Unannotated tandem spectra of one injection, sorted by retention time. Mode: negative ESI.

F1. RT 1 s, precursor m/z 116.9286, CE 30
97.4397   100
69.0347   83
69.0315   74
114.6511   46
53.4530   43
63.5044   37

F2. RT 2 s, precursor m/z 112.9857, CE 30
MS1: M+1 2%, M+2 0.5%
68.9428   100
97.4392   54
83.7202   31
60.4171   31
52.1105   28
69.2074   28

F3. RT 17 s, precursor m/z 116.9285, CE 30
63.0520   100
80.0292   100
104.8500   97
78.9722   95
82.9113   88
54.9234   87
72.9408   85
80.8720   85
62.9227   79
111.1087   74

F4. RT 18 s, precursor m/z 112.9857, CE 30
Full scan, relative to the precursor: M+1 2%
66.3775   100
110.5629   95
101.2247   84
62.3678   79

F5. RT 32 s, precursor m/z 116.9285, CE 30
68.9974   100
97.4419   39
53.0996   35
97.4366   35
59.1615   32
113.9052   29
84.4074   28

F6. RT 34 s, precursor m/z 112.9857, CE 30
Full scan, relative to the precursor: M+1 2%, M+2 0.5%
111.1046   100
70.6025   99
79.4293   93
65.5336   82
70.6070   77
92.9786   74

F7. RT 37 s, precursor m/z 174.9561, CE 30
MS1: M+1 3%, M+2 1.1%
146.9611   100
118.9661   22
174.9560   9
61.9884   3

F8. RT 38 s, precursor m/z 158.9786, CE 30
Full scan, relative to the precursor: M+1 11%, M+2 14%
130.9834   100
102.9886   46
131.9843   7
158.9784   4
103.9893   3
86.9936   3
114.9885   1

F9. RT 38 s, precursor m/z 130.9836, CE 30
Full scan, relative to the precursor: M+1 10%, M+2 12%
68.7142   100
102.9886   71
97.4386   44
93.5402   27
85.9800   26
53.2925   22
120.6076   21

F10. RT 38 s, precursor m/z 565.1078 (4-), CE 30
565.1080   100
673.1436   36
673.4774   24
403.0550   15
673.8084   11
727.1619   7
443.8166   5
484.0812   5
443.5687   5
241.0025   4
674.1440   4
457.0706   3
646.1348   2
520.0934   2

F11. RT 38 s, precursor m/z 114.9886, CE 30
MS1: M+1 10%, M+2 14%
68.0909   100
68.0949   56
58.9885   27
55.9024   21

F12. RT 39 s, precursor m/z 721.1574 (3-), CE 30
721.1573   100
403.0548   14
174.9560   6
288.9367   6
484.0811   5
565.1084   5
961.2762   4
961.7695   4
559.1082   4
709.1521   3
158.9787   3
241.0017   3
290.9337   3
661.1358   3

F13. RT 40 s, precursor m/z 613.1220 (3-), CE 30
613.1223   100
403.0550   29
799.2053   16
451.0691   10
565.1081   9
799.7061   9
553.1013   7
475.0764   6
727.1606   6
451.4038   4
241.0024   4
547.0977   4
800.2063   4
553.4359   4

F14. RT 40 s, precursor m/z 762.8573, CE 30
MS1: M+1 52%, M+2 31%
174.9560   100
288.9364   60
158.9785   59
304.9138   36
130.9835   29
272.9588   28
290.9342   15
648.8530   15
146.9611   15
160.9757   14
274.9573   13
289.9380   12
418.8934   12
534.8723   11

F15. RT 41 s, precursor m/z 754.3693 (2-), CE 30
158.9785   100
288.9365   73
174.9561   72
272.9589   65
130.9836   39
304.9140   36
402.9166   23
273.9603   21
274.9570   21
159.9798   15
418.8943   15
289.9382   12
146.9609   10
160.9754   10

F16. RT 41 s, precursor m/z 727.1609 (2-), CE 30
727.1606   100
403.0551   9
484.0817   8
565.1078   5
637.1295   3
241.0025   3
484.5836   2
113.0243   2
889.2661   2
728.6617   2
709.1488   1
637.6301   1
646.1359   1
322.0289   1

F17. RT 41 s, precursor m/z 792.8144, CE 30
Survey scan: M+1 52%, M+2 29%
174.9560   100
304.9138   73
288.9366   25
678.8086   17
434.8716   17
548.8514   15
146.9611   15
158.9785   14
418.8941   9
130.9836   8
792.8139   6
532.8758   4
272.9594   4
113.0245   4

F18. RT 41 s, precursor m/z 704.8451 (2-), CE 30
174.9560   100
158.9785   90
288.9365   76
304.9141   65
272.9588   58
130.9836   35
418.8946   21
402.9162   19
273.9598   19
274.9568   17
146.9611   16
434.8708   14
159.9798   13
289.9380   12

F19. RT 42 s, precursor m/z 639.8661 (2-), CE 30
294.8923   100
158.9782   97
174.9557   97
288.9363   75
310.8705   60
272.9580   59
97.4406   53
295.8934   52
130.9836   43
304.9139   43
296.8912   38
410.8709   30
409.8731   30
266.8981   30

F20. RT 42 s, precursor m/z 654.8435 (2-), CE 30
310.8706   100
540.8311   66
294.8930   55
424.8508   47
174.9561   41
158.9784   36
282.8762   34
538.8311   30
296.8910   29
426.8510   25
304.9138   25
272.9601   23
288.9367   21
410.9706   19

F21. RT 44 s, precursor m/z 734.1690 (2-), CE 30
734.1685   100
158.9784   7
403.0548   6
491.0881   4
484.0842   4
159.9793   3
174.9558   3
644.1343   3
112.9856   3
145.0979   3
565.1092   2
579.1224   2
491.5916   2
242.9417   2

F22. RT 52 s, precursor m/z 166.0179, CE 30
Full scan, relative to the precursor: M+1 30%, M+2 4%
166.0177   100
79.9572   15
106.9807   10
80.9651   6
124.0070   6
124.0152   4
102.0559   3
100.0404   1
122.0247   1
96.0202   1
92.0502   1

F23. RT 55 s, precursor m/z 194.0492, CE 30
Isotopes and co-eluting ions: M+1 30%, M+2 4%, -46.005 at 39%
194.0491   100
79.9573   12
106.9807   6
80.9650   4
124.0072   3
130.0869   2
128.0718   1
96.9597   1
72.9928   1
114.0272   1
94.0296   1
86.0610   1
89.0241   1
75.0084   1

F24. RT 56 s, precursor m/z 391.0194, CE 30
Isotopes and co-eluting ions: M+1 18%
172.9766   100
272.9923   86
254.9820   7
117.0191   5
212.9890   5
273.9962   3
173.9798   2
156.9990   2
146.9975   2
391.0169   1
216.9672   1

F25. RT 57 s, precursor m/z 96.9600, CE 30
96.9599   100
79.9573   4
78.9590   1

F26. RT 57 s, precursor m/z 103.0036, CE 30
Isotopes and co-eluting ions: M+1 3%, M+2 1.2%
69.7897   100
66.9741   90

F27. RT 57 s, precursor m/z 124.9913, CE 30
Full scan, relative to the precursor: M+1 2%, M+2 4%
59.4162   100
51.8853   98
56.4846   91

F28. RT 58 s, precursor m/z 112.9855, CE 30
97.4386   100
67.7762   58
51.0803   57
70.8464   57

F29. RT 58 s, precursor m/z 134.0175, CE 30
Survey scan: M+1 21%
74.7156   100
97.4384   92
53.4136   88
102.4995   83

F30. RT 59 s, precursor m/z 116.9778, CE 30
100.0398   100
97.4422   90
81.2513   85
62.7324   84
65.2055   84
66.5509   79
51.4555   79
78.4926   78
87.4286   77

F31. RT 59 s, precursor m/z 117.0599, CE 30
97.4379   100
69.8741   94
99.4000   78
97.6340   75
82.8714   71
115.3616   71
54.1733   67
61.3458   67

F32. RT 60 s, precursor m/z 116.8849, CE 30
69.3697   100
69.3729   97
97.4371   68
97.4424   63
97.8413   55
82.6523   51
77.9532   48
82.8407   48
73.9325   47

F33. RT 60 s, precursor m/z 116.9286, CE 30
70.0185   100
86.5558   44
52.7643   44
51.1783   41

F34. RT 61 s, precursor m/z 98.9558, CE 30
98.9557   100
55.0188   21
71.0138   10
81.9530   3

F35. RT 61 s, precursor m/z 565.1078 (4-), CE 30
565.1074   100
673.1439   21
673.4779   12
403.0545   11
443.8197   8
2131.7644   7
889.2859   7
1437.9572   6
457.0718   6
780.2520   6

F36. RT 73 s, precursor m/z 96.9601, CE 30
96.9600   100
78.9590   10
79.9573   4

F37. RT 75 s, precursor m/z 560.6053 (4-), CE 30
560.6058   100
667.1404   46
667.4745   35
403.0549   29
667.8078   16
439.0655   8
475.0750   7
565.1092   6
727.1604   6
559.1010   6
668.1428   6
619.1283   5
515.5915   5
241.0021   5

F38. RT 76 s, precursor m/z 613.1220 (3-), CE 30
613.1222   100
403.0549   14
799.2051   8
451.0692   5
565.1082   5
799.7067   5
553.1010   4
475.0768   3
727.1605   3
451.4041   2
553.4365   2
547.0970   2
241.0021   2
565.4431   2

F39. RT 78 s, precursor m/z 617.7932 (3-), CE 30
617.7936   100
403.0548   15
806.2111   6
455.7401   6
417.0705   4
241.0010   4
557.7700   4
806.7163   3
569.7830   3
410.0628   2
727.1683   2
456.0749   2
565.1033   2
570.4485   2

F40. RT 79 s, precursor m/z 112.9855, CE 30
86.5475   100
67.6035   89
60.0164   82
67.5680   80
62.6548   76
83.5845   73
51.4514   72

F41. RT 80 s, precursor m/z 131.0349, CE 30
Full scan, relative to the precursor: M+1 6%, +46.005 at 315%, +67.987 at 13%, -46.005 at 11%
67.7666   100
97.4382   42
51.0589   10
79.4782   10
60.7210   9
106.9864   9

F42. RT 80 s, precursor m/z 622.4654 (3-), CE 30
622.4656   100
813.2250   11
403.0549   10
410.0648   6
772.7172   5
1774.4622   5
417.0743   5
482.0844   5
407.7296   4
1331.8516   4
936.0117   4
271.8496   4
456.0754   4
243.1007   4

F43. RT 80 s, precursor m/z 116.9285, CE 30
70.4289   100
97.4392   85
67.7331   80
65.4236   79
58.0577   77
67.0334   73

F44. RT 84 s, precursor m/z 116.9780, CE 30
80.4542   100
59.1949   94
71.0054   91
91.3422   79

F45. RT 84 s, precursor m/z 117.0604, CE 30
67.4044   100
99.6630   94
99.8120   90
100.9260   82

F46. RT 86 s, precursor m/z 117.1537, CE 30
75.1353   100
60.1882   97
68.4947   97
56.1003   96
93.6729   95

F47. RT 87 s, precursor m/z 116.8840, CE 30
68.3436   100
97.4403   50
64.7658   20
93.5331   17

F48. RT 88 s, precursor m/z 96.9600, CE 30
96.9600   100
78.9590   6
79.9573   4
70.0687   1

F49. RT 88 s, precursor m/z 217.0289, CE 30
80.9651   100
217.0288   55
116.9283   36
172.9543   23
128.9643   13
115.9203   9
99.9256   7
173.0927   4
198.9339   4
156.0301   3
88.0399   3
79.9572   3
116.0715   3
96.0087   2

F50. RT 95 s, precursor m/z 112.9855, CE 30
52.9459   100
66.4288   92
57.1898   82

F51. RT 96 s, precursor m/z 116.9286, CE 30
69.4629   100
97.4400   72
69.4663   69
112.3728   49
93.8764   45
99.0184   43

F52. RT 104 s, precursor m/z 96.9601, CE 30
96.9600   100
78.9590   35
79.9573   4
70.0678   1

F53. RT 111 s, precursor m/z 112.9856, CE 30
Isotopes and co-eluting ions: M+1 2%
102.4609   100
62.6876   94

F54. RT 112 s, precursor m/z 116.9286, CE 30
68.4079   100
68.4049   77
68.4109   69
77.6230   57
97.4377   56

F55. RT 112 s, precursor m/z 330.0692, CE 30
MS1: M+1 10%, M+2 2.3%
61.9883   100
252.7683   3
178.0299   2
108.0277   2

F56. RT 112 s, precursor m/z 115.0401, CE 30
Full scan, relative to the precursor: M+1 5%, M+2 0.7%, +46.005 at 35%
60.9110   100

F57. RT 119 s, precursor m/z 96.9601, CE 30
96.9600   100
78.9590   43
79.9573   4
70.0672   1
57.0183   1

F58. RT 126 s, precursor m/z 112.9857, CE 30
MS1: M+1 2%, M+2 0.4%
94.5958   100
72.8601   89
50.0547   87

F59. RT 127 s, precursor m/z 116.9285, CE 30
69.2074   100
97.4390   49
78.2710   27
67.4650   26
76.5239   26
70.2745   25

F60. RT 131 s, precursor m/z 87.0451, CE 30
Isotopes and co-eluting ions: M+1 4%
87.0452   100
66.2236   13
51.6948   12
72.5923   12

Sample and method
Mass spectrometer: Thermo Scientific Q Exactive Plus
